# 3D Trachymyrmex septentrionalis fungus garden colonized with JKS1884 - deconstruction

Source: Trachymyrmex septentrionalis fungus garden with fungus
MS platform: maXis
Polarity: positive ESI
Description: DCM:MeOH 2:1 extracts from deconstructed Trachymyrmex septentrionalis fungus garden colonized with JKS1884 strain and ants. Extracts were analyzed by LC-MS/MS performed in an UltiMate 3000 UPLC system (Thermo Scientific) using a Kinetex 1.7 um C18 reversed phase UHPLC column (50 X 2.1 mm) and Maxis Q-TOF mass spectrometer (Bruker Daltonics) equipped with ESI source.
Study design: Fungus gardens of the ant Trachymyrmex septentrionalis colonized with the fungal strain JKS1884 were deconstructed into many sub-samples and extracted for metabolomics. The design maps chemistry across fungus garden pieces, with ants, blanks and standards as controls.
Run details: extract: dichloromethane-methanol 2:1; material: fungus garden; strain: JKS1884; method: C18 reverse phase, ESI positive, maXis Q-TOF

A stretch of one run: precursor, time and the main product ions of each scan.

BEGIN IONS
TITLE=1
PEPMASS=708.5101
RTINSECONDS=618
439.201 201
440.205 55
495.264 999
496.269 287
497.274 45
551.327 987
552.330 336
553.334 71
607.389 769
608.392 282
609.395 73
663.452 398
664.456 176
665.459 61
END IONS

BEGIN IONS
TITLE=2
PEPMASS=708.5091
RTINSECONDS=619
383.143 36
439.204 215
440.207 51
495.264 999
496.268 360
497.272 40
551.326 839
552.331 324
607.389 688
608.395 306
609.393 65
663.451 371
664.454 204
665.460 45
END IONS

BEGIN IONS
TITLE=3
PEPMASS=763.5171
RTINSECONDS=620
97.080 109
101.072 999
102.129 118
109.104 39
113.060 32
143.087 36
195.104 52
328.231 32
375.301 60
376.308 34
498.392 43
502.403 71
551.328 52
721.808 33
END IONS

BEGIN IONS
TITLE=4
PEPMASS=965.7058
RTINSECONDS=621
597.379 216
685.459 352
697.462 234
708.492 466
725.497 999
726.495 340
749.499 526
819.578 267
820.574 245
837.584 653
838.586 429
877.614 189
878.615 205
965.703 371
END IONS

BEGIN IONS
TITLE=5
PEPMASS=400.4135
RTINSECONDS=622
109.105 62
244.265 54
271.151 53
282.316 999
283.320 194
284.328 246
296.330 75
300.323 235
301.327 69
344.346 541
345.251 47
345.350 135
366.386 56
398.242 64
END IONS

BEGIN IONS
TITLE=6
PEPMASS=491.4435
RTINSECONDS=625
149.010 31
172.885 30
186.218 32
237.228 28
242.284 31
261.254 29
270.320 92
316.803 37
338.390 36
340.347 32
354.815 58
418.330 31
489.310 54
491.444 999
END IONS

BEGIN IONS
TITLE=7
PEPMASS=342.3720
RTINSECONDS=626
198.218 51
212.237 62
240.273 85
254.285 999
255.289 363
256.304 150
272.294 646
273.296 246
282.314 199
283.325 54
286.310 82
310.342 161
340.393 409
342.372 238
END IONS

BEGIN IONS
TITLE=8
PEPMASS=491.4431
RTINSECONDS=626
97.095 35
184.165 44
242.287 163
465.183 43
489.302 38
491.444 999
END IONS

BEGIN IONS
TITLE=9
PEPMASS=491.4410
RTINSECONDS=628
174.880 40
187.125 47
209.075 36
242.283 61
270.313 51
282.321 49
328.352 45
335.810 39
354.377 40
364.364 36
379.815 37
389.260 41
489.301 43
491.440 999
END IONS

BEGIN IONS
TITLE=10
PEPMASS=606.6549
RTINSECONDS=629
95.091 19
123.119 20
267.273 47
282.314 20
284.294 33
300.288 19
323.327 28
327.216 17
340.395 22
352.391 35
354.377 17
356.386 19
604.631 29
606.654 999
END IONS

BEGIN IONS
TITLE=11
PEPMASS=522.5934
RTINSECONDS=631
239.239 65
256.314 26
267.234 25
267.266 85
268.300 93
270.311 93
284.329 56
296.327 42
352.357 108
370.337 33
370.369 66
371.371 37
520.578 89
522.592 999
END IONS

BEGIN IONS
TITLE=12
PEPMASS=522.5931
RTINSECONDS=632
95.087 44
239.234 33
267.269 53
268.267 37
268.303 76
270.314 39
282.316 29
296.330 68
323.335 33
352.355 66
354.368 31
370.367 157
520.581 107
522.594 999
END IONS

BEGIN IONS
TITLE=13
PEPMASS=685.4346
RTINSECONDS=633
313.272 67
337.272 24
376.314 23
615.391 21
615.497 999
616.497 356
617.495 87
618.513 21
685.435 927
END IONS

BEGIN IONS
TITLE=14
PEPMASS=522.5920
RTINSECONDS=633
239.239 67
256.297 47
267.263 57
268.295 96
270.312 39
282.317 32
284.332 56
296.332 76
298.325 38
300.321 34
352.355 78
370.363 40
520.583 89
522.592 999
END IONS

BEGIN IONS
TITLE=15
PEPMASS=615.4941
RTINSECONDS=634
123.081 54
189.160 65
263.239 103
296.278 56
302.215 61
313.272 175
336.248 58
337.276 146
359.252 65
436.484 55
454.329 56
598.457 57
613.542 90
615.494 999
END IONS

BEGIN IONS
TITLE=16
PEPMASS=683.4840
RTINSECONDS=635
182.194 43
273.306 60
313.282 87
323.143 53
359.266 64
360.257 53
495.265 86
496.271 43
551.325 144
561.416 43
615.496 999
616.500 528
617.501 162
680.485 55
END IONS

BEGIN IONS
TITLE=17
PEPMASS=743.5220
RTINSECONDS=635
333.201 410
334.205 57
377.319 63
433.306 999
434.312 164
435.308 58
449.308 28
492.320 89
505.320 39
506.332 31
510.325 31
657.452 37
739.629 34
743.522 195
END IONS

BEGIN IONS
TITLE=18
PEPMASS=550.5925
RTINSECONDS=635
267.269 225
268.272 112
270.309 51
272.291 41
284.336 141
296.330 271
298.313 41
300.323 86
338.381 45
356.386 201
357.395 39
534.594 59
548.616 81
550.597 999
END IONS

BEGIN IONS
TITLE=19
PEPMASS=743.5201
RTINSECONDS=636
333.202 538
334.205 205
377.321 77
378.326 54
433.257 83
433.307 999
434.307 183
492.317 77
505.322 125
576.413 40
617.426 74
657.445 50
740.620 42
743.520 249
END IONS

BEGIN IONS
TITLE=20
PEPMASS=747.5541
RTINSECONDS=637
207.100 52
316.179 27
433.307 999
434.308 360
435.312 69
451.315 29
463.273 37
492.325 63
505.327 40
547.377 37
617.419 699
618.417 284
619.423 63
747.555 167
END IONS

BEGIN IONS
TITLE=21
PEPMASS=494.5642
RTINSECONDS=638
242.284 41
268.300 33
270.309 29
282.309 31
284.335 49
300.323 71
301.329 24
338.379 39
354.265 17
382.799 17
452.459 18
492.517 27
492.549 41
494.563 999
END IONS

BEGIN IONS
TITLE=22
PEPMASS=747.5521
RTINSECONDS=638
207.100 120
316.177 28
357.162 24
381.195 25
433.305 999
434.310 282
435.320 50
451.315 26
505.326 46
617.415 538
618.422 295
619.427 82
729.531 24
747.550 174
END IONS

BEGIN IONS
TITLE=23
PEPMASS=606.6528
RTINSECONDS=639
267.269 41
282.313 28
284.291 24
284.329 37
298.305 17
323.329 51
328.359 24
352.358 23
352.394 22
370.366 25
437.338 16
590.673 17
604.638 31
606.654 999
END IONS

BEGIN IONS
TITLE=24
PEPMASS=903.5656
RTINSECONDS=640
460.226 170
492.251 287
493.256 132
519.239 313
520.245 999
521.250 340
548.278 165
593.279 152
606.284 837
607.287 332
635.286 172
886.560 233
887.562 171
903.564 884
END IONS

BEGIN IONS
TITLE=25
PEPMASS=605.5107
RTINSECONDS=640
97.103 28
267.276 20
268.275 20
284.292 19
296.308 26
323.331 60
324.331 32
326.374 26
328.359 20
352.379 29
354.371 27
603.374 20
603.418 26
605.510 999
END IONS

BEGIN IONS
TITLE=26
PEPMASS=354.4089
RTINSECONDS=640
95.090 28
135.118 28
226.248 26
228.119 31
352.393 46
354.407 999
END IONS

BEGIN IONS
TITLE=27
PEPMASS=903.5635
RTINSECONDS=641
460.223 202
461.237 149
492.241 193
519.239 164
520.248 999
521.245 228
522.244 116
548.287 230
575.269 162
606.280 631
607.280 131
635.285 133
703.356 127
903.572 444
END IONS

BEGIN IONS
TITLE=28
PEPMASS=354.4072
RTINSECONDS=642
118.120 29
183.030 25
195.191 23
198.223 25
244.262 37
335.096 22
335.153 35
352.293 24
354.406 999
END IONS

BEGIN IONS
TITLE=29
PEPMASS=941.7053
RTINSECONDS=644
240.059 336
253.068 363
335.220 506
353.160 305
447.338 385
701.503 592
702.502 332
723.513 306
724.528 368
741.530 421
742.529 281
835.603 282
853.613 999
854.616 507
END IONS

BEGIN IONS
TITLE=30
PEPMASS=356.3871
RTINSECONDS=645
226.255 51
228.270 59
244.262 55
245.281 30
311.350 28
338.375 31
354.407 999
356.388 158
END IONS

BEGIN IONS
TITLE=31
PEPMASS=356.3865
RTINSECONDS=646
128.106 46
209.148 37
214.059 36
226.254 60
228.289 32
244.261 91
268.299 31
272.298 31
300.323 56
313.205 34
338.375 101
354.178 35
354.409 999
356.389 179
END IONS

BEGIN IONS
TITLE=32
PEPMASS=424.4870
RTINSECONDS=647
172.204 27
188.198 29
200.233 25
228.265 30
254.283 34
255.286 32
256.296 82
272.295 94
282.313 32
284.329 52
300.324 161
338.372 37
422.467 30
424.484 999
END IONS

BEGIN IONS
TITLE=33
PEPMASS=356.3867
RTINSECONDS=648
114.131 41
118.114 31
119.117 35
226.249 27
254.284 62
283.328 29
288.140 30
310.349 93
311.348 54
338.365 47
354.407 999
END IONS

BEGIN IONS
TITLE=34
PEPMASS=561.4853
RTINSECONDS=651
123.117 37
125.055 34
256.289 41
261.159 28
268.300 44
270.312 31
284.334 97
312.360 92
327.385 33
330.834 29
340.395 46
559.417 46
559.520 310
561.487 999
END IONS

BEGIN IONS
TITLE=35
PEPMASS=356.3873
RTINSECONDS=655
156.178 35
160.099 20
212.239 21
240.285 21
268.301 33
282.309 68
296.085 23
300.324 999
301.271 20
301.327 223
302.332 53
310.348 173
354.408 706
356.384 72
END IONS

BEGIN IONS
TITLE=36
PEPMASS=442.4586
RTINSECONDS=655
268.299 87
282.322 75
300.328 287
338.375 999
339.381 175
340.309 73
340.394 949
341.396 202
352.405 156
356.388 913
357.390 316
424.446 471
425.444 87
439.503 88
END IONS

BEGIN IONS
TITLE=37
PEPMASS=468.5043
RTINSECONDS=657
267.263 195
272.295 999
273.301 130
296.295 663
297.297 175
298.308 106
300.322 337
314.312 665
315.315 113
338.373 201
340.402 84
341.391 88
356.388 147
466.534 917
END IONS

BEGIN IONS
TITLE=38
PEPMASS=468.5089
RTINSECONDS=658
267.265 111
272.292 858
273.292 211
296.293 621
298.312 190
300.324 183
301.328 98
314.304 611
338.374 120
340.383 97
356.380 135
357.394 79
410.460 92
466.532 999
END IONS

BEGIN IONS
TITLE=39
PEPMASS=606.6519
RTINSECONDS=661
284.326 17
296.334 35
323.330 59
328.352 29
340.393 23
352.357 17
353.360 17
370.372 24
521.583 17
588.638 17
590.655 17
591.656 17
604.629 22
606.656 999
END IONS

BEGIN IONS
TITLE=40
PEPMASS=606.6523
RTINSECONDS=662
256.264 15
267.268 33
284.289 30
296.331 36
298.310 15
310.347 21
323.328 51
324.335 21
352.390 16
354.374 19
370.359 15
590.620 17
604.632 42
606.655 999
END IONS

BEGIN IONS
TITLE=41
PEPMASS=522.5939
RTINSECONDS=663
239.237 106
256.297 31
267.264 68
268.279 48
268.304 55
270.314 112
271.280 43
296.332 134
297.325 31
310.338 30
323.326 55
370.375 41
520.574 159
522.591 999
END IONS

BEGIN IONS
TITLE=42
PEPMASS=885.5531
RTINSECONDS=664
459.217 16
460.215 12
501.353 16
515.242 35
575.267 75
576.266 41
577.279 17
594.380 12
757.567 11
757.616 19
825.550 44
826.521 21
827.532 23
885.553 999
END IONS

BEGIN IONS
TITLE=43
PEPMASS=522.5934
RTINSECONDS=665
256.311 20
267.265 50
268.298 36
269.311 19
270.312 95
284.330 32
285.324 26
296.331 60
323.329 114
324.338 36
506.557 37
520.011 20
520.584 97
522.590 999
END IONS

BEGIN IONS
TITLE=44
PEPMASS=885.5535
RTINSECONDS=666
473.244 11
531.237 8
533.235 9
575.266 57
593.269 12
757.612 12
758.604 10
825.511 25
825.550 47
826.543 23
827.549 13
828.562 12
853.549 12
885.556 999
END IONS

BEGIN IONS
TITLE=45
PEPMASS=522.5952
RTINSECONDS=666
239.242 34
256.303 40
257.305 35
267.269 69
268.296 125
270.314 183
284.329 58
296.331 80
323.332 99
324.336 50
370.367 44
507.564 35
520.583 158
522.590 999
END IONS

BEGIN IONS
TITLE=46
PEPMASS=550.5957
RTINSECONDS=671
267.269 257
268.273 65
284.329 75
285.335 31
296.329 280
300.332 30
352.391 41
356.388 189
357.388 29
534.593 43
535.607 27
548.581 47
548.618 58
550.599 999
END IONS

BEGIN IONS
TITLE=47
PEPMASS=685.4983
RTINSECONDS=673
109.098 54
143.093 54
163.069 51
269.193 50
323.219 54
335.258 54
361.278 132
415.023 54
459.303 62
617.447 78
617.511 999
618.514 400
619.511 185
683.636 49
END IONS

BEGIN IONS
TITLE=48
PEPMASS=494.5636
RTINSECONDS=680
123.124 20
186.214 20
216.229 18
240.275 31
268.302 22
282.315 42
284.330 37
300.327 568
301.329 153
302.331 19
328.363 32
356.236 22
492.541 48
494.564 999
END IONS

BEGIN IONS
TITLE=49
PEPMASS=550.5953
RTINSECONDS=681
267.267 224
282.316 22
284.334 62
296.330 221
297.331 50
298.348 38
300.326 30
338.379 27
356.386 124
357.392 24
534.594 64
535.594 29
548.609 71
550.592 999
END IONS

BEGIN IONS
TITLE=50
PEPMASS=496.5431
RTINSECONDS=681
97.068 24
175.999 20
240.272 23
242.275 34
282.317 100
284.320 21
296.330 33
300.324 999
301.331 201
302.328 20
328.347 28
493.562 21
494.563 535
END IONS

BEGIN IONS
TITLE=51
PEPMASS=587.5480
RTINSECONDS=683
177.161 24
236.146 31
245.079 26
338.374 28
338.400 26
523.248 24
561.406 27
585.614 34
587.548 999
END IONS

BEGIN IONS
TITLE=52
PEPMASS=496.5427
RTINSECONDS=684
104.073 32
239.239 30
240.260 25
273.301 26
282.313 115
296.331 50
297.338 32
298.311 28
300.276 38
300.325 999
301.330 114
354.812 32
494.567 744
496.543 53
END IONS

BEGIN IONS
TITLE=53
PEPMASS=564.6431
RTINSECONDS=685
281.293 29
282.278 210
283.281 37
284.329 15
299.305 53
300.305 8
309.324 29
310.310 223
311.314 29
312.325 7
327.335 48
328.351 11
562.627 20
564.643 999
END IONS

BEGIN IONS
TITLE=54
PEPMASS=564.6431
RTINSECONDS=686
281.297 45
282.279 234
283.281 39
284.280 8
284.328 11
299.306 59
300.291 9
309.325 44
310.310 256
311.312 54
327.336 48
328.342 13
562.627 17
564.644 999
END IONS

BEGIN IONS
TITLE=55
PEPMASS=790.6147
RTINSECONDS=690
124.085 58
252.147 43
253.112 45
340.273 46
420.268 249
421.283 70
471.375 37
613.410 36
722.493 39
722.529 46
722.624 999
723.630 699
724.633 151
760.444 39
END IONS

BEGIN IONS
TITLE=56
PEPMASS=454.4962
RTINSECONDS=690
123.044 50
254.283 83
270.306 42
272.294 45
282.318 134
284.328 117
285.337 88
300.320 59
315.148 43
338.378 134
340.393 51
398.399 48
452.518 999
454.492 81
END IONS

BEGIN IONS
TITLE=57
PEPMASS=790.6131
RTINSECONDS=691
124.039 31
138.033 36
322.334 27
330.240 36
339.114 30
402.260 26
420.268 245
532.388 39
648.459 28
722.524 45
722.626 999
723.629 722
724.385 29
724.628 264
END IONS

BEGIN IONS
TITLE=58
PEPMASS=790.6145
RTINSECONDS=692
121.104 30
124.086 48
316.095 22
326.250 22
340.289 24
345.162 23
420.262 163
421.270 82
722.624 999
723.627 384
724.208 27
724.626 60
724.655 75
725.624 24
END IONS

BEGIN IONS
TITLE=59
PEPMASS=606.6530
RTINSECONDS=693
145.066 16
149.067 13
180.111 13
220.103 11
267.274 25
284.333 38
285.294 13
296.318 13
298.310 12
323.332 64
370.370 20
590.657 21
604.635 27
606.654 999
END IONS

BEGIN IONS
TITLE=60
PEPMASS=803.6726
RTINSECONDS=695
193.112 46
233.008 52
233.208 42
321.238 54
356.215 49
531.396 45
640.493 48
734.654 208
801.637 40
803.673 999
END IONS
